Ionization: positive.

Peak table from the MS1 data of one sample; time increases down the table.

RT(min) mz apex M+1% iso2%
11.15 241.894 1.5e1 - -
11.16 186.963 3.3e1 - -
11.17 141.962 3.3e1 - -
11.17 337.285 2.9e1 - -
11.19 115.966 2.0e1 - -
11.20 158.004 2.0e1 - -
11.20 184.986 2.6e1 - -
11.20 112.519 1.6e1 - -
11.23 182.981 2.1e1 - -
11.23 412.218 2.0e1 - -
11.24 635.212 4.3e1 - -
11.25 633.215 4.6e1 - -
11.25 1352.746 2.7e1 - -
11.25 634.200 2.6e1 - -
11.25 1014.573 2.5e1 - -
11.26 561.275 3.1e1 35 -
11.26 1352.766 2.4e1 - -
11.26 1353.073 2.1e1 - -
11.26 1353.416 1.9e1 - -
11.26 145.956 1.6e1 - -
11.26 223.992 1.3e1 - -
11.26 1358.081 1.3e1 - -
11.26 288.637 1.2e1 - -
11.26 1014.553 2.1e1 129 -
11.26 1018.807 1.4e1 - -
11.27 143.965 2.6e1 - -
11.27 1019.065 1.7e1 - -
11.28 596.314 1.8e1 - -
11.28 1358.099 1.5e1 - -
11.28 165.990 1.1e1 - -
11.29 632.199 1.9e1 - -
11.29 1018.536 1.4e1 - -
11.30 142.997 1.1e1 - -
11.31 158.011 2.0e1 - -
11.31 1014.815 1.9e1 - -
11.32 130.011 1.7e1 - -
11.32 309.213 1.1e1 - -
11.33 546.367 3.4e1 - -
11.33 571.255 1.9e1 - -
11.33 543.281 1.8e1 - -
